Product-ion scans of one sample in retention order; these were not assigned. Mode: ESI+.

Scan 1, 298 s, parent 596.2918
596.294; 1000
578.286; 82
594.284; 79
576.251; 52
542.274; 36
255.175; 32
578.191; 31
518.201; 28
451.238; 26
364.309; 24

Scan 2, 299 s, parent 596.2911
596.293; 1000
578.280; 122
594.274; 88
579.267; 70
503.248; 53
534.234; 53
257.165; 52
95.092; 49
560.267; 47
490.587; 42

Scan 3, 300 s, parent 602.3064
602.305; 1000
600.301; 136
544.260; 130
140.073; 82
558.215; 67
545.268; 56
568.287; 55
526.243; 51
596.300; 50
199.952; 49

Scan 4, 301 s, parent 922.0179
922.012; 1000
325.206; 95
301.143; 93
298.259; 69
264.093; 68
544.281; 67
790.967; 56
320.103; 55
120.067; 54

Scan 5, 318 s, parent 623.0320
540.006; 1000
623.031; 839
477.989; 381
558.016; 323
475.996; 277
393.966; 241
455.985; 184
415.972; 157
413.972; 155
331.951; 140

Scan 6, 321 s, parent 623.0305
540.005; 1000
623.033; 961
477.988; 435
558.018; 357
475.992; 266
393.972; 253
455.990; 217
415.973; 172
413.973; 153
541.001; 146

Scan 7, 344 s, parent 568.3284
184.075; 1000
185.066; 80
184.039; 76
125.004; 68
197.116; 53
158.968; 52
507.294; 40

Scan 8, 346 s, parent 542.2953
184.075; 1000
148.006; 144
104.110; 125
417.277; 77
185.078; 32
483.255; 31
416.298; 29
418.282; 22
435.303; 20

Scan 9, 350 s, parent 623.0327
540.004; 1000
623.034; 964
477.990; 430
558.014; 361
393.971; 280
475.992; 251
413.975; 184
415.969; 162
455.988; 142
541.009; 141

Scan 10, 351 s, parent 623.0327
540.006; 1000
623.033; 793
477.989; 385
558.016; 287
475.991; 209
455.985; 200
415.973; 196
393.969; 157
413.977; 143
541.005; 107

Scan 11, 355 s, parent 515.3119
459.248; 1000
104.110; 289
313.276; 207
146.982; 168
460.241; 85
462.272; 35
312.281; 34
337.253; 29
314.284; 28

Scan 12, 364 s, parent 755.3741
755.376; 1000
485.275; 62
186.080; 39
135.006; 38
341.185; 37
133.041; 35
185.067; 31
486.267; 30

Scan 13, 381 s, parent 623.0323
540.005; 1000
623.033; 831
477.991; 495
558.014; 347
475.992; 252
393.969; 220
455.987; 172
415.973; 158
541.012; 156
413.977; 139

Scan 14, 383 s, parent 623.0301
540.007; 1000
623.031; 993
477.993; 457
558.014; 330
455.988; 264
393.967; 259
475.987; 225
413.972; 186
415.971; 164
331.951; 147

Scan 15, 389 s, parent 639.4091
639.402; 1000
190.064; 40
513.287; 38
200.941; 36
302.976; 36
503.776; 35

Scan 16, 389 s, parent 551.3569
551.358; 1000
184.075; 690
104.110; 161
185.074; 56
313.273; 23
104.090; 23
152.053; 22
98.980; 21
264.922; 20
180.090; 20

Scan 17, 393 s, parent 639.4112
184.073; 1000
639.406; 488
184.034; 154
185.079; 111
143.089; 63
115.036; 48
612.942; 48

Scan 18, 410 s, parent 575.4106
575.408; 1000
184.077; 83
104.108; 60
152.998; 59
386.282; 56
167.078; 50

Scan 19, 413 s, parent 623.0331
540.005; 1000
623.036; 815
477.990; 402
558.014; 365
393.971; 273
455.988; 228
475.992; 199
331.955; 182
541.009; 156
413.980; 153

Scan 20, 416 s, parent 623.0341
623.031; 1000
540.004; 949
477.986; 382
558.016; 291
393.968; 266
475.992; 257
455.992; 195
413.974; 172
415.976; 126
541.008; 118

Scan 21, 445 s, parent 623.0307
540.005; 1000
623.033; 803
477.991; 374
475.995; 299
455.987; 283
558.012; 253
393.965; 241
415.970; 145
413.978; 142
331.953; 138

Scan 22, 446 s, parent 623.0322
540.007; 1000
623.031; 920
477.989; 391
558.018; 327
455.983; 241
393.964; 205
415.970; 169
476.000; 168
413.973; 121
331.951; 117

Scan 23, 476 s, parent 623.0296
540.005; 1000
623.031; 906
558.013; 434
475.993; 312
477.985; 299
393.970; 243
331.952; 216
455.987; 203
413.980; 190
415.972; 159

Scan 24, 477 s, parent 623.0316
623.029; 1000
540.007; 979
477.993; 450
558.013; 390
393.969; 295
475.994; 238
455.988; 214
351.962; 185
415.970; 180
413.972; 172

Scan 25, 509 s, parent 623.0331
623.029; 1000
540.003; 782
477.994; 319
455.985; 240
558.014; 233
475.995; 188
393.969; 178
539.944; 148
226.955; 125
331.945; 101

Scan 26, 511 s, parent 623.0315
540.008; 1000
623.033; 917
558.014; 384
477.985; 263
393.967; 261
475.999; 188
226.952; 183
413.971; 178
455.983; 169
331.951; 153

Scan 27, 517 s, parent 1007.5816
939.592; 1000
940.603; 577
941.599; 180
226.955; 128
939.480; 124
942.597; 85
940.408; 76
941.529; 61
200.954; 54
939.369; 52

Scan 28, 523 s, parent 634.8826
226.952; 1000
294.841; 228
633.148; 208
158.967; 172
362.927; 154
283.271; 115
216.928; 102
430.832; 84
228.951; 76
234.909; 66

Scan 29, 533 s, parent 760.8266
226.949; 1000
184.076; 436
216.921; 317
200.952; 197
158.970; 195
352.915; 155
218.922; 152
362.921; 101
336.926; 100
291.900; 88

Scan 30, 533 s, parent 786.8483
184.075; 1000
226.952; 314
174.953; 300
310.930; 256
200.950; 249
378.909; 235
336.922; 109
216.928; 107
446.881; 96
310.831; 91

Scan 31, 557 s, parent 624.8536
622.028; 1000
623.031; 265
226.950; 185
540.002; 175
216.925; 144
475.991; 106
477.983; 106
158.965; 101
455.986; 100
621.929; 100

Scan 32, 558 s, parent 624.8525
622.030; 1000
226.952; 328
623.040; 323
216.923; 219
539.999; 207
158.968; 125
558.016; 102
200.953; 86
621.914; 83
477.994; 83

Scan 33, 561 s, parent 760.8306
226.954; 1000
216.921; 398
158.966; 249
352.895; 227
200.953; 188
560.492; 121
362.925; 97
420.885; 87
174.952; 79
218.920; 74

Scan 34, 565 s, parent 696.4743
560.500; 1000
561.505; 356
226.951; 105
200.957; 72
560.389; 70
158.970; 70
218.925; 65
561.410; 57
562.511; 54
158.947; 33

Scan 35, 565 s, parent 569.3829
226.950; 1000
158.968; 392
265.272; 321
200.955; 171
264.266; 151
158.937; 94
200.930; 73
362.917; 62
311.297; 61
354.961; 54

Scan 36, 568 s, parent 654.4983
586.517; 1000
587.515; 361
158.963; 227
226.951; 177
588.507; 140
176.071; 98
586.421; 71
216.912; 69
252.877; 63
177.021; 56

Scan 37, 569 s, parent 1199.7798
1199.783; 1000
1197.766; 50
1197.715; 25
430.911; 18
226.953; 15
362.932; 12
785.342; 11
1197.845; 10
1197.542; 10
430.983; 9

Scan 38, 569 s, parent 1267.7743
1199.780; 1000
1200.788; 695
1201.787; 369
1202.797; 156
1201.707; 124
1200.594; 76
1197.757; 69
1201.586; 59
430.923; 45

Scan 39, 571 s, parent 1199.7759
1199.776; 1000
1197.751; 42
226.958; 35
362.921; 23
1197.647; 19
586.532; 18
430.880; 17
200.955; 15
560.505; 15
430.912; 14

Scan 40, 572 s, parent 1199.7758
1199.772; 1000
1197.754; 288
226.954; 134
624.814; 43
362.934; 40
1197.610; 37
243.936; 36
556.860; 35
420.901; 32
430.913; 30

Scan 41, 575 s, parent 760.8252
226.950; 1000
216.919; 458
200.952; 245
158.965; 222
218.916; 156
352.892; 138
284.898; 104
362.930; 102
336.927; 97
286.906; 94

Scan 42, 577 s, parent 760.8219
226.953; 1000
216.923; 483
158.966; 282
200.953; 229
218.916; 194
354.889; 119
352.888; 97
420.883; 77
184.882; 69
422.887; 59

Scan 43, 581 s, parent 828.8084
226.952; 1000
352.894; 367
216.923; 263
362.926; 192
218.922; 124
158.971; 111
200.953; 106
294.944; 97
430.906; 85
422.872; 80

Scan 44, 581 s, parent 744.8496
200.952; 1000
336.924; 320
226.948; 302
270.975; 238
404.907; 161
158.969; 88
216.920; 84
216.936; 84
135.006; 82
272.024; 58

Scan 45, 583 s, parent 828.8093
226.952; 1000
352.897; 411
216.917; 354
218.918; 299
158.966; 248
294.935; 237
362.929; 190
420.878; 185
200.952; 166
421.888; 132

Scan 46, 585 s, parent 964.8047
226.953; 1000
352.903; 230
430.910; 225
216.923; 207
420.874; 203
294.930; 174
362.922; 166
158.963; 142
218.920; 130
488.884; 129

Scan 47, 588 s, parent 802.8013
226.954; 1000
200.951; 452
158.968; 298
336.923; 150
270.981; 107
430.916; 99
326.909; 94
216.913; 92
135.007; 91
362.917; 90

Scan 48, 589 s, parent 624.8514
622.031; 1000
226.952; 388
158.966; 325
623.023; 314
216.927; 296
218.912; 173
540.008; 156
200.955; 143
558.034; 111
539.948; 92

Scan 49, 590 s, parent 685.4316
685.432; 1000

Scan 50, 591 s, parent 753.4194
685.433; 1000
686.438; 493
687.433; 126
226.948; 75
216.926; 60
685.237; 41
686.306; 33
158.966; 27
687.323; 27
703.429; 27

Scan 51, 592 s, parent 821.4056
685.429; 1000
686.427; 517
226.951; 365
687.457; 141
685.329; 121
687.408; 81
685.253; 60
216.922; 59
352.898; 51
216.896; 41

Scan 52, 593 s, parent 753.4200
685.439; 1000
226.954; 393
686.440; 388
216.917; 158
687.454; 149
686.368; 122
709.376; 120
686.333; 97
711.371; 96
218.917; 82

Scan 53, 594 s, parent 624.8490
622.024; 1000
226.951; 333
216.924; 274
540.008; 235
158.964; 219
623.033; 168
200.952; 159
340.350; 131
558.011; 111
455.990; 79

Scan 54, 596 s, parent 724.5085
685.433; 1000
686.437; 395
588.530; 162
589.531; 65
687.441; 42

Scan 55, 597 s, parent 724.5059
685.432; 1000
686.437; 351
588.529; 157
589.535; 68
687.446; 68
226.952; 38
158.969; 22
590.532; 21

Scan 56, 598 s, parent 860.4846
226.952; 1000
158.965; 276
588.532; 126
200.956; 88
198.125; 68
588.483; 67
270.976; 57
294.935; 54
216.925; 52
354.884; 49

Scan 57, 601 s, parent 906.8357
226.951; 1000
362.924; 343
430.899; 187
294.932; 152
158.963; 130
498.896; 84
200.954; 72
227.958; 70
226.905; 68
228.961; 66

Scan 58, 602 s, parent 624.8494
622.028; 1000
226.953; 743
216.924; 348
158.962; 277
540.005; 225
623.036; 219
621.931; 147
218.921; 137
200.947; 100
311.283; 82

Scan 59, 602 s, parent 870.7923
226.954; 1000
200.954; 207
362.918; 203
336.924; 142
270.972; 110
430.922; 107
472.901; 88
200.928; 87
158.962; 72
260.955; 68

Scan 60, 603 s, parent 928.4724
226.951; 1000
158.968; 126
430.916; 106
588.540; 99
362.926; 97
352.884; 77
420.877; 73
227.958; 63
294.939; 46
396.922; 45

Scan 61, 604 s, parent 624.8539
622.029; 1000
226.948; 622
216.922; 294
158.968; 237
540.006; 234
623.028; 230
200.953; 154
218.920; 131
455.984; 85
351.964; 77

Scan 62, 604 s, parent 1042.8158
226.954; 1000
430.908; 443
362.916; 382
566.877; 199
498.904; 184
294.938; 155
158.957; 148
200.955; 128
298.021; 103
472.903; 99

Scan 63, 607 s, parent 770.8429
226.951; 1000
158.962; 138
294.934; 102
362.921; 99
430.904; 61
200.954; 45
135.004; 27
227.959; 26

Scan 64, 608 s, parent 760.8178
226.950; 1000
216.925; 678
158.963; 313
200.955; 206
352.889; 187
218.927; 164
420.884; 131
336.914; 121
354.889; 105
362.925; 101

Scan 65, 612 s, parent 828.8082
226.952; 1000
216.923; 354
352.893; 320
200.949; 172
420.857; 159
336.936; 151
158.968; 131
270.979; 118
362.926; 117
218.926; 115

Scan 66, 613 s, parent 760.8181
226.952; 1000
216.922; 396
158.966; 277
352.884; 204
218.922; 161
200.952; 116
362.917; 107
420.896; 104
135.002; 77
228.953; 68

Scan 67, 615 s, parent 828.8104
226.950; 1000
216.925; 313
200.955; 306
158.966; 213
294.943; 162
352.892; 155
420.883; 126
218.919; 118
336.922; 107
270.981; 107

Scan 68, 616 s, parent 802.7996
226.952; 1000
200.949; 249
158.964; 177
135.004; 129
362.924; 93
270.954; 81
430.901; 72
216.921; 69
326.902; 65
352.889; 58

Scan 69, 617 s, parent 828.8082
226.950; 1000
216.924; 464
200.956; 188
352.890; 188
362.921; 168
158.962; 124
294.930; 120
200.936; 102
270.978; 98
354.915; 84

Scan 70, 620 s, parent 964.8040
226.952; 1000
420.885; 329
352.902; 190
362.932; 146
158.966; 134
294.939; 131
216.933; 127
430.917; 107
226.913; 106
218.921; 106

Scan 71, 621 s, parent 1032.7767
226.953; 1000
422.880; 229
352.893; 219
430.914; 184
362.920; 172
216.929; 151
420.882; 140
488.872; 138
158.958; 119
218.924; 116

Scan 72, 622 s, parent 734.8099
226.951; 1000
158.966; 171
200.954; 165
270.978; 121
362.908; 100
362.929; 80
216.927; 76
294.933; 64
260.947; 59
465.235; 59

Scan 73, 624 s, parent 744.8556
200.953; 1000
226.951; 390
270.975; 329
404.916; 151
135.006; 146
336.909; 114
158.965; 91
216.926; 69
269.980; 69
129.991; 51

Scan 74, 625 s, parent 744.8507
200.950; 1000
336.929; 377
270.976; 301
226.953; 285
135.001; 252
404.917; 124
200.888; 106
269.990; 103
268.935; 99
270.927; 81

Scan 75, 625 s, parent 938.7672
226.953; 1000
362.926; 381
294.939; 138
336.927; 132
498.897; 127
158.966; 127
430.916; 124
200.948; 93
326.899; 85
338.960; 80

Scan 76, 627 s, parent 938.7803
226.954; 1000
430.912; 386
362.928; 251
158.966; 213
294.936; 184
200.952; 168
270.980; 145
404.909; 140
336.931; 107
394.887; 99

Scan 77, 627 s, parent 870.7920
226.953; 1000
270.976; 226
158.964; 211
362.937; 179
430.916; 151
200.956; 149
216.913; 116
394.885; 96
294.946; 95
362.900; 90

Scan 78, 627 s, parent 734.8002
226.953; 1000
158.968; 291
200.950; 120
362.923; 95
270.980; 84
326.905; 78
135.001; 72
430.916; 72
216.921; 67
691.510; 67

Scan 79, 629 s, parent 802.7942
226.952; 1000
200.956; 262
158.968; 226
362.924; 167
270.977; 119
430.905; 118
158.947; 106
216.928; 105
135.008; 90
226.886; 61

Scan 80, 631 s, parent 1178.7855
226.950; 1000
430.915; 586
498.900; 342
634.870; 340
362.927; 314
566.897; 230
702.867; 186
270.984; 159
158.964; 129
312.044; 96

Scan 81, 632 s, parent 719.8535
226.950; 1000
243.945; 284
244.981; 198
158.964; 160
294.913; 143
310.925; 112
242.941; 107
200.944; 95
244.002; 92
135.007; 75

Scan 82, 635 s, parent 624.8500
622.025; 1000
226.950; 515
216.921; 333
158.964; 229
200.952; 198
623.040; 118
540.003; 94
623.004; 93
477.987; 88
218.920; 87

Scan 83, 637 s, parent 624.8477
622.026; 1000
226.952; 497
216.923; 319
158.967; 232
623.035; 214
540.010; 103
622.979; 90
218.918; 80
477.997; 76
539.969; 70

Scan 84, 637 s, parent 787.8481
226.951; 1000
200.954; 218
243.941; 194
158.961; 175
362.923; 137
336.932; 136
226.904; 120
310.925; 111
270.977; 104
430.888; 101

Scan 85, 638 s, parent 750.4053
709.380; 1000
711.380; 526
710.386; 479
712.376; 188
226.953; 188
710.275; 85
270.975; 73
200.951; 66
616.576; 63
709.228; 56

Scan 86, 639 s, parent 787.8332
226.954; 1000
158.964; 150
243.941; 133
200.950; 99
315.009; 89
244.974; 82
135.003; 81
174.947; 70
176.068; 70
380.930; 63

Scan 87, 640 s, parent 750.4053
709.379; 1000
711.376; 555
710.379; 528
712.386; 152
226.951; 114
270.979; 65
216.922; 59
158.966; 47
750.411; 41
713.392; 35

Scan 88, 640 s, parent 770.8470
226.952; 1000
158.966; 160
362.919; 141
430.912; 124
294.933; 73
227.954; 56
228.947; 24

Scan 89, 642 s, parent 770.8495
226.951; 1000
362.923; 164
158.963; 158
294.939; 64
430.907; 61
227.953; 43

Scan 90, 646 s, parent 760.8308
226.950; 1000
216.923; 524
352.900; 233
200.959; 188
158.968; 185
294.939; 120
270.980; 102
420.895; 82
227.960; 79
218.924; 78

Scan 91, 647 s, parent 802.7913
226.953; 1000
158.966; 201
200.955; 138
216.925; 92
270.978; 67
298.021; 60
362.914; 59
135.006; 52
336.925; 50
294.930; 46

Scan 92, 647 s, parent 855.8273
226.950; 1000
158.964; 260
226.920; 186
378.924; 186
362.923; 178
200.943; 174
270.982; 159
243.929; 152
447.902; 146
294.937; 139

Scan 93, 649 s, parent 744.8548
200.953; 1000
226.953; 678
336.928; 420
270.976; 394
404.912; 339
472.881; 224
158.964; 142
406.953; 87
269.991; 84
474.943; 82

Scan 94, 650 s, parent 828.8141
226.953; 1000
216.925; 535
352.899; 276
200.956; 203
362.925; 175
218.921; 171
158.965; 160
420.884; 155
420.851; 130
270.980; 126

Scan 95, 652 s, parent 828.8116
226.950; 1000
216.921; 393
158.966; 207
352.897; 202
362.924; 173
218.915; 160
430.916; 153
200.956; 152
336.931; 94
294.940; 91

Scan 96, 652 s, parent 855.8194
226.950; 1000
158.965; 317
362.931; 303
200.955; 265
379.920; 250
243.948; 182
310.922; 169
135.006; 141
430.906; 139
294.944; 137

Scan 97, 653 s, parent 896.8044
226.952; 1000
352.898; 473
216.925; 427
362.916; 276
200.959; 192
420.888; 184
270.980; 158
158.971; 152
294.929; 146
354.890; 136

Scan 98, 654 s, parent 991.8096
226.954; 1000
430.916; 255
362.923; 188
294.928; 182
447.905; 178
158.967; 157
216.922; 154
379.916; 139
446.912; 116
270.984; 108

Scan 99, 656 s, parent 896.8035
226.954; 1000
158.968; 239
420.886; 213
352.884; 196
200.948; 151
362.916; 146
270.981; 140
216.924; 139
218.921; 120
556.858; 97

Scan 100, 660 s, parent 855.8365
226.954; 1000
158.962; 264
200.947; 212
243.940; 206
362.924; 193
379.918; 154
430.913; 146
378.903; 130
176.065; 127
312.030; 108

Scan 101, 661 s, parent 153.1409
153.142; 1000
96.083; 137
125.102; 61
97.079; 56
96.070; 56
111.096; 54
109.061; 50

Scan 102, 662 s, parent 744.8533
200.952; 1000
270.974; 336
226.952; 326
336.919; 220
134.998; 200
294.941; 77
336.876; 70
158.965; 69
134.020; 66
472.902; 65

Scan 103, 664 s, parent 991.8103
226.951; 1000
362.926; 255
430.923; 153
270.977; 115
447.896; 110
158.964; 88
514.880; 75
135.006; 71
312.954; 66
312.029; 65

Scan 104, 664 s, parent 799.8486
226.951; 1000
362.930; 108
158.955; 103
430.908; 90
216.923; 82
294.930; 82
488.962; 64
200.956; 63
392.886; 57
270.980; 54

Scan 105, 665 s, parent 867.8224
226.952; 1000
158.966; 152
430.904; 142
362.921; 134
200.954; 81
326.944; 74
392.862; 69
294.917; 65
255.973; 57
421.228; 55

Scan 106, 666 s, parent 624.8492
622.031; 1000
226.952; 494
158.963; 314
200.952; 288
623.028; 227
540.001; 181
216.923; 150
135.003; 111
477.991; 109
270.968; 101

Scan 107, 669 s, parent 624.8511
622.024; 1000
226.950; 266
623.029; 239
216.921; 215
539.992; 196
200.954; 149
158.963; 126
477.973; 125
226.919; 94
393.969; 81

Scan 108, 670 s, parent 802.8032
226.953; 1000
158.968; 241
362.923; 164
430.914; 98
158.947; 89
227.958; 83
200.954; 80
465.217; 62
226.901; 60
270.974; 59

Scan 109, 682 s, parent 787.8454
226.953; 1000
176.072; 240
158.964; 217
362.926; 217
312.039; 142
243.941; 139
243.916; 132
430.921; 124
228.952; 108
294.933; 108

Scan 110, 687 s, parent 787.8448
226.952; 1000
243.937; 271
158.964; 168
379.911; 163
362.917; 162
176.068; 160
270.977; 150
200.951; 133
312.041; 128
175.032; 126

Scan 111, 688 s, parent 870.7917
226.952; 1000
362.925; 206
158.967; 182
430.905; 164
294.941; 149
200.944; 58
227.955; 58
270.980; 45
326.904; 41
463.206; 39

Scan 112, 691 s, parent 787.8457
226.950; 1000
243.942; 347
158.966; 163
200.951; 137
362.926; 120
176.063; 114
243.906; 104
379.899; 89
175.955; 85
184.070; 70

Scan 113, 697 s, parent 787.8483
226.950; 1000
158.966; 260
243.944; 169
244.977; 108
312.033; 106
430.916; 104
200.954; 91
176.073; 85
294.936; 84
362.915; 71

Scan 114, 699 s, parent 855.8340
226.954; 1000
362.925; 177
243.936; 152
158.967; 92
430.912; 91
379.918; 90
200.962; 75
270.972; 71
311.930; 70
336.913; 69

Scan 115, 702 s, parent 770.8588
226.952; 1000
158.966; 185
362.922; 137
294.940; 84
430.916; 69
227.953; 24
363.938; 20

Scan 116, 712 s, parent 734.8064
226.953; 1000
158.967; 332
362.916; 104
200.945; 70
158.929; 63
362.882; 53
218.889; 43
159.948; 41
324.909; 37
329.248; 36

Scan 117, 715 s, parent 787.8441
226.951; 1000
158.964; 269
243.942; 242
447.917; 130
315.030; 103
200.952; 102
294.946; 98
312.041; 93
362.925; 89
270.962; 82

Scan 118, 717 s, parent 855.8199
226.951; 1000
243.942; 247
158.963; 121
312.046; 116
447.880; 110
294.940; 108
362.928; 100
311.925; 98
310.997; 85
430.916; 85

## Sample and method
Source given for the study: animalia
MS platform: maXis
Preparation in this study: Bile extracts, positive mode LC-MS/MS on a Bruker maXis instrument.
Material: bile
Method: positive mode LC-MS/MS, maXis
Study: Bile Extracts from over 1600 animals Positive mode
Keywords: Bile Acids, Animals, Bile Salts
